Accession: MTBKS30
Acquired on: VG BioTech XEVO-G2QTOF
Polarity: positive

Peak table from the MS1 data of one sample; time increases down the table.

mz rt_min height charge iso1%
97.968 0.06 2.8e2 - -
184.979 0.07 1.8e2 - -
117.937 0.08 1.7e2 - -
163.939 0.09 2.5e2 - -
113.960 0.10 2.5e2 - -
163.936 0.10 1.5e2 - -
139.964 0.10 1.8e2 - -
184.990 0.10 1.2e2 - -
171.994 0.11 1.9e2 - -
163.944 0.11 2.7e2 - -
147.927 0.11 1.6e2 - -
258.889 0.12 1.2e2 - -
145.930 0.13 2.1e2 - -
111.020 0.13 1.5e2 - -
182.963 0.14 1.8e2 - -
159.960 0.14 1.6e2 - -
142.957 0.15 1.6e2 - -
117.932 0.17 2.5e2 - -
182.958 0.17 1.5e2 - -
135.942 0.20 2.5e2 - -
156.964 0.20 1.9e2 - -
140.993 0.20 1.8e2 - -
161.970 0.20 1.3e2 - -
163.934 0.20 1.3e2 - -
153.126 0.21 1.6e2 - -
97.967 0.23 1.7e2 - -
169.974 0.23 1.2e2 - -
184.985 0.24 2.9e2 - -
118.943 0.24 2.6e2 - -
117.934 0.25 2.4e2 - -
163.937 0.26 3.2e2 - -
139.962 0.26 2.1e2 - -
143.959 0.28 3.8e2 - -
182.962 0.28 2.9e2 - -
291.944 0.28 1.3e2 - -
114.971 0.28 1.2e2 - -
142.961 0.28 2.2e2 - -
107.951 0.30 2.1e2 - -
149.931 0.31 1.7e2 - -
199.987 0.31 1.2e2 - -
169.978 0.31 1.2e2 - -
130.007 0.31 2.9e2 - -
171.993 0.31 1.8e2 - -
145.952 0.32 1.5e2 - -
145.929 0.32 2.6e2 - -
136.946 0.32 1.3e2 - -
182.989 0.35 2.1e2 - -
118.942 0.35 3.0e2 - -
154.966 0.38 1.2e2 - -
136.953 0.40 1.4e2 - -
182.962 0.41 1.8e2 - -
171.990 0.41 1.2e2 - -
142.959 0.41 2.4e2 - -
139.960 0.41 2.4e2 - -
159.961 0.42 2.9e2 - -
159.970 0.42 2.3e2 - -
107.950 0.42 1.7e2 - -
146.941 0.44 1.3e2 - -
147.928 0.44 1.2e2 - -
113.966 0.45 2.2e2 - -
145.925 0.45 1.6e2 - -
145.932 0.46 1.5e2 - -
129.018 0.46 1.5e2 - -
154.966 0.46 1.3e2 - -
184.988 0.47 2.7e2 - -
158.002 0.47 3.9e2 - -
117.937 0.47 1.6e2 - -
201.955 0.47 1.6e2 - -
153.127 0.48 1.4e2 - -
102.011 0.51 1.7e2 - -
145.954 0.52 1.7e2 - -
96.959 0.53 1.4e2 - -
223.065 0.53 1.3e2 - -
149.935 0.53 1.3e2 - -
128.971 0.54 1.3e2 - -
199.986 0.54 1.2e2 - -
163.943 0.54 2.3e2 - -
163.940 0.55 2.8e2 - -
184.984 0.55 2.5e2 - -
159.971 0.57 3.6e2 - -
118.942 0.57 3.2e2 - -
182.989 0.57 3.0e2 - -
137.965 0.57 1.2e2 - -
102.013 0.58 1.4e2 - -
142.963 0.58 2.3e2 - -
184.962 0.58 1.4e2 - -
96.962 0.59 1.6e2 - -
182.985 0.59 4.0e2 - -
142.959 0.60 2.6e2 - -
97.968 0.60 2.2e2 - -
161.967 0.60 1.2e2 - -
159.966 0.61 2.9e2 - -
156.965 0.61 2.3e2 - -
158.005 0.66 2.6e2 - -
158.000 0.68 1.9e2 - -
136.953 0.68 1.2e2 - -
117.935 0.68 2.0e2 - -
159.970 0.69 1.2e2 - -
87.995 0.73 3.3e2 - -
82.537 0.73 2.8e2 - -
88.991 0.73 2.7e2 - -
243.996 0.73 2.2e2 - -
82.014 0.74 3.5e2 - -
227.985 0.74 3.4e2 - -
107.000 0.74 2.5e2 - -
99.043 0.93 3.8e2 - -
70.065 0.93 2.7e2 - -
369.910 0.93 1.7e2 - -
160.096 0.93 1.4e2 - -
168.068 0.93 1.2e2 - -
186.078 0.93 1.2e2 - -
271.080 0.95 3.5e2 - -
558.087 0.95 3.5e2 - -
111.043 0.95 3.0e2 - -
739.179 0.95 2.4e2 - -
204.083 0.95 2.4e2 - -
100.040 0.95 2.3e2 - -
517.000 0.95 2.1e2 - -
302.139 0.95 1.5e2 - -
203.056 0.95 1.2e2 - -
95.013 0.97 3.6e2 - -
494.010 0.97 2.6e2 - -
168.989 0.97 2.5e2 - -
259.081 0.97 2.2e2 - -
335.071 0.97 1.7e2 - -
231.095 0.97 1.6e2 - -
69.036 0.97 1.6e2 - -
123.055 0.97 1.5e2 - -
429.945 0.97 1.4e2 - -
397.046 0.97 1.4e2 - -
185.128 0.97 1.2e2 - -
517.006 0.98 3.7e2 - -
495.009 0.98 3.1e2 - -
664.128 0.98 2.5e2 - -
342.140 0.98 2.2e2 - -
356.156 0.98 2.1e2 - -
306.005 0.98 2.0e2 1 31
332.567 0.98 1.8e2 - -
290.086 0.98 1.3e2 - -
161.043 0.98 1.2e2 - -
300.049 1.00 3.0e2 - -
381.182 1.00 2.4e2 - -
259.961 1.00 1.4e2 - -
346.050 1.01 4.0e2 - -
162.021 1.01 3.6e2 - -
233.058 1.01 3.5e2 - -
216.970 1.01 2.0e2 - -
405.006 1.05 4.0e2 - -
113.963 1.05 2.0e2 - -
605.024 1.05 1.4e2 - -
286.919 1.06 2.0e2 - -
276.994 1.06 1.5e2 - -
233.977 1.06 1.5e2 - -
174.883 1.06 1.4e2 - -
293.011 1.07 1.9e2 - -
150.983 1.07 1.3e2 - -
294.006 1.07 1.3e2 - -
285.915 1.07 2.0e2 - -
143.125 1.07 1.7e2 - -
101.022 1.07 1.7e2 - -
160.061 1.08 3.4e2 - -
129.014 1.09 2.0e2 - -
130.045 1.09 1.5e2 - -
160.056 1.09 1.4e2 - -
127.040 1.10 2.9e2 - -
172.057 1.10 2.6e2 - -
150.076 1.10 2.4e2 - -
405.003 1.10 2.2e2 - -
130.053 1.10 1.8e2 - -
203.952 1.10 1.5e2 - -
495.013 1.10 1.3e2 - -
89.023 1.11 3.3e2 - -
144.105 1.11 2.8e2 - -
158.963 1.11 1.9e2 - -
175.019 1.11 1.5e2 - -
293.003 1.11 1.5e2 - -
102.052 1.12 1.9e2 - -
285.903 1.12 1.5e2 - -
324.012 1.12 1.4e2 - -
230.986 1.12 2.8e2 - -
177.955 1.13 1.7e2 - -
102.056 1.13 1.5e2 - -
356.156 1.13 1.4e2 - -
346.047 1.13 1.3e2 - -
189.041 1.14 3.8e2 - -
368.008 1.14 2.5e2 - -
244.079 1.14 1.8e2 - -
131.032 1.14 1.6e2 - -
285.907 1.14 2.0e2 - -
158.960 1.15 2.9e2 - -
321.956 1.15 1.3e2 - -
230.988 1.15 3.3e2 - -
277.036 1.15 2.8e2 - -
259.957 1.15 1.8e2 - -
128.950 1.16 3.3e2 - -
229.973 1.16 2.4e2 - -
141.017 1.16 3.6e2 - -
175.022 1.16 3.1e2 - -
131.035 1.16 1.9e2 - -
138.051 1.16 1.4e2 - -
